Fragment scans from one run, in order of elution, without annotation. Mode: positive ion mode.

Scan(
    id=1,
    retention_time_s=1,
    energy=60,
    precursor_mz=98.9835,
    mz_array=[62.963, 80.973, 98.984],
    intensity_array=[1, 2, 100]
)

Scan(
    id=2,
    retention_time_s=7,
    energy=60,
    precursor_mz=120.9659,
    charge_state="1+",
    mz_array=[56.965, 65.039, 70.942, 78.997, 79.054, 84.960, 88.952, 88.990, 91.054, 93.070, 95.049, 97.007, 102.970, 103.054, 105.045, 105.070, 107.001, 111.023],
    intensity_array=[27, 1, 2, 5, 1, 100, 3, 2, 2, 2, 2, 8, 13, 2, 2, 1, 2, 6]
)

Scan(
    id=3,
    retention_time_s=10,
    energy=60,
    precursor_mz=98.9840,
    mz_array=[62.963, 80.973, 98.984],
    intensity_array=[1, 4, 100]
)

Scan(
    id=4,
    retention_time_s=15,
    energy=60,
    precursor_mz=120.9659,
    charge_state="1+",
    mz_array=[56.965, 60.986, 65.039, 70.942, 78.997, 84.960, 88.952, 88.990, 91.054, 93.070, 95.049, 97.007, 102.970, 103.054, 105.045, 105.070, 107.001, 111.023],
    intensity_array=[23, 2, 1, 3, 5, 100, 3, 2, 2, 2, 2, 9, 13, 1, 2, 2, 2, 7]
)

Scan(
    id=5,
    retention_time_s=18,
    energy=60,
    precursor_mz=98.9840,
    mz_array=[62.963, 80.973, 98.984],
    intensity_array=[1, 4, 100]
)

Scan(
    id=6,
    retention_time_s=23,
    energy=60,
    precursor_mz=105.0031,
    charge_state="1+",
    mz_array=[68.982, 86.992, 105.003],
    intensity_array=[33, 93, 100]
)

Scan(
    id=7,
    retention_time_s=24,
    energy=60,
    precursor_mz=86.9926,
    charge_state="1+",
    mz_array=[50.981, 68.982, 86.993],
    intensity_array=[1, 70, 100]
)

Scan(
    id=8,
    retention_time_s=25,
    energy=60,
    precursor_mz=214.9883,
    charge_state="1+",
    mz_array=[86.993, 98.978, 113.034, 116.988, 126.972, 134.999, 144.983, 153.009, 162.994, 190.988, 200.973],
    intensity_array=[9, 22, 6, 50, 11, 46, 30, 11, 100, 44, 10]
)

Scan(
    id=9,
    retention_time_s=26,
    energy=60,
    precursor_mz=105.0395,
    mz_array=[58.065, 59.068, 59.073, 60.081, 61.084, 68.982, 86.993, 96.988],
    intensity_array=[4, 5, 1, 22, 33, 56, 100, 2]
)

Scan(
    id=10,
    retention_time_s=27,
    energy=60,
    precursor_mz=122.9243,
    mz_array=[59.918, 68.982, 78.032, 86.993, 94.929, 96.988, 105.003, 122.925],
    intensity_array=[1, 51, 1, 100, 4, 2, 69, 2]
)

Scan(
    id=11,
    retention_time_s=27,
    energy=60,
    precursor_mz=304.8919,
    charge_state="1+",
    mz_array=[52.910, 75.077, 122.925, 186.093],
    intensity_array=[15, 20, 100, 24]
)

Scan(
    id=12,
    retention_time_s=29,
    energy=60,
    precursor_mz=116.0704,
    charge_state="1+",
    mz_array=[70.065, 116.070],
    intensity_array=[100, 12]
)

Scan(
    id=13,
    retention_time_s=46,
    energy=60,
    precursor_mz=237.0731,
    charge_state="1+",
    mz_array=[55.934, 56.965, 67.041, 84.044, 98.094, 119.019, 195.116, 237.073],
    intensity_array=[34, 39, 37, 43, 38, 39, 49, 100]
)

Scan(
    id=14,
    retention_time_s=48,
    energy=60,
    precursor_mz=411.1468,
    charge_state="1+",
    mz_array=[55.935, 63.026, 136.076, 169.909, 217.047, 217.068, 218.072, 299.684],
    intensity_array=[1, 1, 2, 2, 4, 100, 2, 2]
)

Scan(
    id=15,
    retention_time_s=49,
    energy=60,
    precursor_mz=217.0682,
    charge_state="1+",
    mz_array=[63.085, 129.905, 170.914, 188.925, 217.068],
    intensity_array=[1, 1, 2, 2, 100]
)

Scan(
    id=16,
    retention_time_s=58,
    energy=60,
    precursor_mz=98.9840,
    mz_array=[62.963, 80.973, 98.984],
    intensity_array=[1, 3, 100]
)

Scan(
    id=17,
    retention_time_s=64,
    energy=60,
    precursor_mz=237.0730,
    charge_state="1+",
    mz_array=[56.965, 70.998, 91.054, 105.894, 190.925, 192.964, 237.073],
    intensity_array=[36, 16, 18, 17, 23, 31, 100]
)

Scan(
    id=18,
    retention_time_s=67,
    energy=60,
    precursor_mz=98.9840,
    mz_array=[62.963, 80.973, 98.984],
    intensity_array=[1, 4, 100]
)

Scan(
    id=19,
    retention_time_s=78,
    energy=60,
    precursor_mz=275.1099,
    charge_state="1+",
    mz_array=[78.898, 97.029, 128.062, 129.057, 157.065, 213.054, 215.171, 226.090, 275.110],
    intensity_array=[5, 6, 9, 6, 11, 10, 6, 6, 100]
)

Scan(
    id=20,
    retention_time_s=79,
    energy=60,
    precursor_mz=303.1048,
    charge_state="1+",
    mz_array=[63.983, 89.039, 91.054, 109.028, 117.033, 124.060, 201.019, 229.013, 256.900, 257.010, 303.105],
    intensity_array=[4, 13, 5, 8, 8, 5, 11, 7, 8, 8, 100]
)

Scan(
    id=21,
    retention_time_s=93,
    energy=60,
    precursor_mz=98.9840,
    mz_array=[62.963, 80.973, 98.984],
    intensity_array=[1, 3, 100]
)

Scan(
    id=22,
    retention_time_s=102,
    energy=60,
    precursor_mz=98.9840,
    mz_array=[62.963, 80.973, 98.984],
    intensity_array=[1, 3, 100]
)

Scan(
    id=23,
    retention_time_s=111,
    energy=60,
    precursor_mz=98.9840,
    mz_array=[62.963, 80.973, 98.984],
    intensity_array=[1, 3, 100]
)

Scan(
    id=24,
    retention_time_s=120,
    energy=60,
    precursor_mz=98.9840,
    mz_array=[62.963, 80.973, 98.984],
    intensity_array=[1, 3, 100]
)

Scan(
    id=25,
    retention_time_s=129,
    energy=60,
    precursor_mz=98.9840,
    mz_array=[62.963, 80.973, 98.984],
    intensity_array=[1, 3, 100]
)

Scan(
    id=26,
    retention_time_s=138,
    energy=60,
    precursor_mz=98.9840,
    mz_array=[62.963, 80.973, 98.984],
    intensity_array=[1, 4, 100]
)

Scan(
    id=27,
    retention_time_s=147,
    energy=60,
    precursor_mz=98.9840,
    mz_array=[62.963, 80.973, 98.984],
    intensity_array=[1, 3, 100]
)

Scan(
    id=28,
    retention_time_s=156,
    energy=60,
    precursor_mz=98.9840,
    mz_array=[62.963, 80.973, 98.984],
    intensity_array=[1, 4, 100]
)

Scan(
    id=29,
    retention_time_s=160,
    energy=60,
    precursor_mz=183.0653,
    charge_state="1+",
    mz_array=[57.935, 58.943, 75.945, 76.954, 84.946, 93.956, 99.969, 102.956, 106.964, 114.957, 116.972, 117.980, 128.987, 139.988, 143.002, 156.975, 161.970, 174.985],
    intensity_array=[29, 31, 9, 4, 2, 4, 3, 8, 4, 3, 100, 76, 3, 3, 3, 4, 10, 3]
)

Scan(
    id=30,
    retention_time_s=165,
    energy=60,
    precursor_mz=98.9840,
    mz_array=[62.963, 80.973, 98.984],
    intensity_array=[1, 3, 100]
)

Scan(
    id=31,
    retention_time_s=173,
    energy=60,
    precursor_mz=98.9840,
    mz_array=[62.963, 80.973, 98.984],
    intensity_array=[1, 3, 100]
)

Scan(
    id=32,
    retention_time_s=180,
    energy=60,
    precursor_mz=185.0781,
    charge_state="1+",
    mz_array=[57.935, 58.943, 75.945, 76.953, 93.956, 98.962, 102.956, 106.964, 107.013, 114.971, 116.972, 117.980, 126.031, 128.986, 143.002, 153.018, 156.975, 161.969],
    intensity_array=[39, 31, 11, 5, 5, 5, 5, 6, 4, 4, 100, 85, 7, 4, 6, 8, 4, 7]
)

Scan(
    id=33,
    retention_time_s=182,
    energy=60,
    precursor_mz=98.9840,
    mz_array=[62.963, 80.973, 98.984],
    intensity_array=[1, 3, 100]
)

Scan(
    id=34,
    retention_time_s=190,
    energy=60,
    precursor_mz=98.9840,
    mz_array=[62.963, 80.973, 98.984],
    intensity_array=[1, 3, 100]
)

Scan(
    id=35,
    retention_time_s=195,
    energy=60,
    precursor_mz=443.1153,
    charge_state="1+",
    mz_array=[207.928, 313.681, 443.117],
    intensity_array=[7, 8, 100]
)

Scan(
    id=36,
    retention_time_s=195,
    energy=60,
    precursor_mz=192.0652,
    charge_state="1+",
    mz_array=[55.935, 65.039, 79.054, 91.054, 93.034, 93.057, 96.938, 105.070, 106.065, 108.081, 118.065, 134.060, 136.076, 146.060, 147.068, 162.055, 164.070, 192.065],
    intensity_array=[2, 3, 3, 5, 2, 4, 2, 4, 2, 5, 7, 25, 6, 5, 14, 3, 50, 100]
)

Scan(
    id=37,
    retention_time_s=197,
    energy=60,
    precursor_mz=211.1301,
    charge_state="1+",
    mz_array=[70.066, 79.054, 79.908, 95.049, 102.970, 188.927, 211.130],
    intensity_array=[3, 4, 4, 5, 5, 5, 100]
)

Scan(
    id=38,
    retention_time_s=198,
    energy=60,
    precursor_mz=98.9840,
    mz_array=[62.963, 80.973, 98.984],
    intensity_array=[1, 3, 100]
)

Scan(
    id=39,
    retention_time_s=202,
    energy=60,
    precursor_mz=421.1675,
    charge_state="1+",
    mz_array=[52.913, 54.042, 54.898, 69.033, 91.054, 107.049, 108.053, 123.044, 138.116, 139.039, 153.018, 171.862, 240.838, 317.683, 377.141, 421.168],
    intensity_array=[1, 1, 1, 1, 1, 3, 2, 4, 1, 2, 4, 1, 2, 2, 3, 100]
)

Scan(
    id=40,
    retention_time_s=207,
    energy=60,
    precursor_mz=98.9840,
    mz_array=[62.963, 80.973, 98.984],
    intensity_array=[1, 3, 100]
)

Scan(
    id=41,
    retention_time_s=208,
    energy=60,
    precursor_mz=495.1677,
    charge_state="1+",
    mz_array=[55.016, 55.019, 122.972, 123.044, 194.098, 237.137, 329.263, 379.120, 390.166, 420.328, 435.148, 495.168],
    intensity_array=[3, 3, 1, 1, 1, 1, 1, 2, 1, 1, 3, 100]
)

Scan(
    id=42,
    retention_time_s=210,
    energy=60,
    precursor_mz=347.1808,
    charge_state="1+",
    mz_array=[60.081, 67.054, 95.049, 133.114, 140.072, 141.160, 168.169, 182.081, 206.961],
    intensity_array=[100, 76, 77, 63, 96, 80, 72, 93, 82]
)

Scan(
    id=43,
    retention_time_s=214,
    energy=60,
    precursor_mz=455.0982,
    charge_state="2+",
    mz_array=[91.446, 91.453, 111.044, 123.044, 139.039, 140.043, 147.044, 151.006, 165.055, 165.994, 179.001, 181.017, 184.004, 197.012, 209.012, 227.023, 329.034, 347.044],
    intensity_array=[8, 4, 10, 14, 100, 6, 5, 4, 4, 8, 10, 3, 5, 8, 7, 11, 4, 14]
)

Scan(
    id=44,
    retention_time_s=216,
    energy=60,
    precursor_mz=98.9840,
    mz_array=[62.963, 80.973, 98.984],
    intensity_array=[1, 3, 100]
)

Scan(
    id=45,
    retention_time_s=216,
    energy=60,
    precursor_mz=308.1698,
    mz_array=[59.049, 81.070, 83.049, 91.054, 93.070, 105.070, 123.045, 124.974, 133.060, 147.045, 220.120],
    intensity_array=[45, 51, 58, 83, 69, 58, 51, 48, 54, 100, 63]
)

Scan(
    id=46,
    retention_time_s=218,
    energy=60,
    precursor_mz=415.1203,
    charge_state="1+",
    mz_array=[59.889, 75.109, 171.106, 282.767, 374.205, 415.120],
    intensity_array=[2, 2, 2, 3, 3, 100]
)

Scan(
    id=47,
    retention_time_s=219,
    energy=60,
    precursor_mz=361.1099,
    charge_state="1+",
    mz_array=[129.946, 132.042, 140.933, 181.049, 191.054, 269.962, 301.087, 334.929, 343.128, 361.108],
    intensity_array=[2, 2, 2, 2, 2, 2, 4, 2, 2, 100]
)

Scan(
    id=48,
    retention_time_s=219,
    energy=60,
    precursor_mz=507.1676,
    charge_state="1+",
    mz_array=[64.952, 66.926, 152.930, 507.168],
    intensity_array=[3, 3, 3, 100]
)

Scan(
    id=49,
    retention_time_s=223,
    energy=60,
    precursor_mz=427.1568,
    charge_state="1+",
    mz_array=[53.995, 57.079, 60.054, 66.083, 107.980, 140.838, 152.969, 153.018, 189.052, 203.054, 263.244, 265.104, 271.088, 369.077, 397.184, 427.152],
    intensity_array=[9, 8, 8, 10, 11, 11, 11, 24, 13, 16, 13, 58, 11, 13, 67, 100]
)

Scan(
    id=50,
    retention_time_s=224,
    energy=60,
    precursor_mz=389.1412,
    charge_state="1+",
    mz_array=[55.031, 67.055, 95.049, 121.029, 124.039, 169.836, 389.141],
    intensity_array=[1, 1, 1, 3, 1, 1, 100]
)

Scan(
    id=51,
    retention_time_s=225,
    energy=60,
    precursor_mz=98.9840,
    mz_array=[62.963, 80.973, 81.070, 98.984],
    intensity_array=[1, 3, 1, 100]
)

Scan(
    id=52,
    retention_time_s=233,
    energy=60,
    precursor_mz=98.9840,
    mz_array=[62.963, 80.973, 81.070, 98.984],
    intensity_array=[1, 3, 1, 100]
)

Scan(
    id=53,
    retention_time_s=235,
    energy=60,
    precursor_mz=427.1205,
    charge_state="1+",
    mz_array=[59.049, 73.883, 77.042, 123.045, 199.057, 275.016, 311.669, 351.264, 357.376, 364.432, 377.943, 384.838, 427.121],
    intensity_array=[2, 1, 1, 1, 1, 7, 2, 1, 1, 1, 1, 1, 100]
)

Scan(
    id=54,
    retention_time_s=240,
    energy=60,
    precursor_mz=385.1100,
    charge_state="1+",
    mz_array=[60.985, 70.065, 85.028, 112.084, 200.105, 202.820, 223.094, 303.195, 385.108],
    intensity_array=[2, 4, 2, 2, 2, 2, 4, 2, 100]
)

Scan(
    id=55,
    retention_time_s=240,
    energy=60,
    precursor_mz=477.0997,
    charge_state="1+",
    mz_array=[50.937, 53.009, 53.011, 89.985, 162.029, 196.805, 238.962, 337.053, 477.099],
    intensity_array=[2, 3, 4, 3, 4, 3, 3, 5, 100]
)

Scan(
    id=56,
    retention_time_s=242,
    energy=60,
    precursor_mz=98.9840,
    mz_array=[62.963, 80.973, 81.070, 98.984],
    intensity_array=[1, 3, 1, 100]
)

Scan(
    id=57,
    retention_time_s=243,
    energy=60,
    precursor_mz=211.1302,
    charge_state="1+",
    mz_array=[61.955, 67.054, 69.034, 70.065, 78.046, 79.054, 91.054, 93.070, 123.044, 137.060, 151.075, 165.055, 167.070, 175.224, 193.050, 211.130],
    intensity_array=[2, 2, 2, 2, 2, 2, 4, 2, 3, 3, 2, 2, 6, 2, 2, 100]
)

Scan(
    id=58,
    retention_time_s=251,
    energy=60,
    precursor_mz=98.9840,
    mz_array=[62.963, 80.973, 81.070, 98.984],
    intensity_array=[1, 3, 1, 100]
)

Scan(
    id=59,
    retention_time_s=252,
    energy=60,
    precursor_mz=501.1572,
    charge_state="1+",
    mz_array=[71.072, 92.890, 113.139, 127.002, 317.087, 465.562, 501.157],
    intensity_array=[3, 4, 4, 3, 4, 3, 100]
)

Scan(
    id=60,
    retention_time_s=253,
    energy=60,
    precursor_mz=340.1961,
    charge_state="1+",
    mz_array=[116.073, 329.252, 337.192],
    intensity_array=[75, 94, 100]
)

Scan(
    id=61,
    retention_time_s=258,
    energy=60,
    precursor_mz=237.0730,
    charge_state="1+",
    mz_array=[79.054, 91.054, 95.048, 103.054, 214.990, 237.076],
    intensity_array=[60, 100, 52, 62, 59, 88]
)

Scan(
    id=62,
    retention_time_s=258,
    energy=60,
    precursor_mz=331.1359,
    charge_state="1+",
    mz_array=[81.070, 91.054, 95.049, 105.044, 105.070, 106.114, 107.049, 135.044, 137.059, 150.068, 162.067, 179.802, 273.095, 331.136],
    intensity_array=[2, 2, 2, 1, 2, 1, 2, 2, 2, 2, 2, 1, 2, 100]
)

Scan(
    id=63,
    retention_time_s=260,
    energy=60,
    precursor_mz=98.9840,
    mz_array=[62.963, 80.973, 81.070, 98.984],
    intensity_array=[1, 3, 1, 100]
)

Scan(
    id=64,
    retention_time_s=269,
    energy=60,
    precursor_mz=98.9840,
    mz_array=[62.963, 80.973, 81.070, 98.984],
    intensity_array=[1, 3, 1, 100]
)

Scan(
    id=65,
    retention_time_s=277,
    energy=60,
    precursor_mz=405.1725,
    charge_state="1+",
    mz_array=[69.023, 92.899, 101.871, 120.835, 142.821, 253.767, 315.162, 345.117, 405.175],
    intensity_array=[1, 1, 1, 1, 2, 1, 1, 2, 100]
)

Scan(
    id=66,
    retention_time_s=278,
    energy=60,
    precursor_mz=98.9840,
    mz_array=[62.963, 80.973, 81.070, 98.984],
    intensity_array=[1, 2, 1, 100]
)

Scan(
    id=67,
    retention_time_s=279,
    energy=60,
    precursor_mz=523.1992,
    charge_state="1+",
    mz_array=[351.127, 380.099, 393.137, 463.178, 523.199],
    intensity_array=[1, 1, 2, 4, 100]
)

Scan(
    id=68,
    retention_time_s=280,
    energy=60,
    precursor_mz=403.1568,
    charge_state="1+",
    mz_array=[64.040, 70.065, 85.028, 92.882, 123.043, 180.025, 249.122, 268.795, 311.097, 403.157],
    intensity_array=[2, 5, 2, 2, 3, 2, 2, 2, 3, 100]
)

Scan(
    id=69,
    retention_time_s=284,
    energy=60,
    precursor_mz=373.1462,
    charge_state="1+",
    mz_array=[79.054, 91.054, 103.054, 107.049, 107.085, 114.091, 115.094, 121.065, 123.044, 177.054, 205.048, 324.746, 373.147],
    intensity_array=[1, 1, 1, 1, 1, 2, 1, 1, 1, 2, 1, 1, 100]
)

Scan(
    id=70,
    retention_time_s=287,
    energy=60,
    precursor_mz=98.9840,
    mz_array=[62.963, 80.973, 98.984],
    intensity_array=[1, 3, 100]
)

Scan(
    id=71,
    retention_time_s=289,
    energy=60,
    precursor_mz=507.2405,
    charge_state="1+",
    mz_array=[148.187, 180.836, 223.251, 363.125, 455.441, 501.331, 507.244],
    intensity_array=[9, 9, 10, 10, 10, 11, 100]
)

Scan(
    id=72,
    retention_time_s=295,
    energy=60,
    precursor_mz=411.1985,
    mz_array=[51.925, 85.028, 91.054, 93.106, 105.070, 131.050, 161.037, 196.015, 243.755, 313.993, 329.988],
    intensity_array=[30, 88, 48, 38, 42, 100, 38, 40, 42, 55, 45]
)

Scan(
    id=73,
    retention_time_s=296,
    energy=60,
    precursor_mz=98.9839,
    mz_array=[62.963, 80.973, 98.984],
    intensity_array=[1, 3, 100]
)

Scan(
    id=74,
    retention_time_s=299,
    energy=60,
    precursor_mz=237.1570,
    mz_array=[131.049, 237.157],
    intensity_array=[1, 100]
)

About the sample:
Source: Quercus ilex
Instrument: Thermo Q Exactive Orbitrap
Treatment: control (watered, not inoculated)
Time: day 12
Material: leaf
Method: positive mode
Run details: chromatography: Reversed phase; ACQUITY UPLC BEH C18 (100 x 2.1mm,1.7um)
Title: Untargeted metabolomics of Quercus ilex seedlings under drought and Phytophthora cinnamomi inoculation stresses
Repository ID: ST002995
